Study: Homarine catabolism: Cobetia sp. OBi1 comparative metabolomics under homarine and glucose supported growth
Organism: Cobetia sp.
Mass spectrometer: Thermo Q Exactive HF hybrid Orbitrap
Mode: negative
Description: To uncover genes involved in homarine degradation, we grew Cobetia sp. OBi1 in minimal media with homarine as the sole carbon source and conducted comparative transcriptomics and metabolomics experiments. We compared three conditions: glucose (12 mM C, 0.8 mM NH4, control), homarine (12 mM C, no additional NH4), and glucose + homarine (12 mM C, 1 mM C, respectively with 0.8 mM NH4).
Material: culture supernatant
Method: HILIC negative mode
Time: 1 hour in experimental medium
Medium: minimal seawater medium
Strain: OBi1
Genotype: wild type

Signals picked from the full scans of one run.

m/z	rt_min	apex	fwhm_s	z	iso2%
159.893	14.87	5.3e4	17	-	-
206.163	14.88	7.7e4	84	-	-
320.896	14.88	7.6e4	27	-	-
239.088	14.88	6.4e4	62	-	-
212.133	14.88	6.4e4	8	-	-
336.899	14.88	5.4e4	49	-	-
162.078	14.90	6.7e4	9	-	-
392.865	14.90	5.6e4	15	-	-
135.035	14.91	5.1e4	10	-	-
156.894	14.93	5.8e4	8	-	-
90.009	14.94	1.8e5	9	-	-
61.998	14.94	1.6e5	8	-	-
89.013	14.94	8.2e4	16	-	-
240.871	14.94	7.2e4	11	-	-
238.870	14.94	6.3e4	12	-	-
203.094	14.94	6.0e4	26	-	-
120.019	14.94	5.8e4	8	-	-
298.914	14.96	1.2e5	73	-	-
184.063	14.96	1.2e5	8	-	-
200.094	14.96	9.6e4	22	-	-
119.024	14.96	9.2e4	8	-	-
228.089	14.96	8.1e4	14	-	-
183.067	14.96	7.4e4	10	-	-
188.058	14.96	7.2e4	7	-	-
135.067	14.96	6.8e4	8	-	-
84.019	14.96	6.7e4	14	-	-
193.073	14.96	6.2e4	15	-	-
176.083	14.96	5.7e4	14	-	-
156.056	14.96	5.6e4	7	-	-
276.933	14.97	9.5e4	25	-	-
61.009	14.97	7.9e4	53	-	-
157.051	14.99	3.5e5	8	-	-
258.922	14.99	1.6e5	86	-	-
190.073	14.99	1.2e5	13	-	-
210.079	14.99	8.7e4	9	-	-
227.563	14.99	8.6e4	44	-	-
174.067	14.99	7.6e4	13	-	-
135.030	14.99	7.0e4	8	-	-
191.057	14.99	7.0e4	10	-	-
283.630	14.99	5.2e4	30	-	-
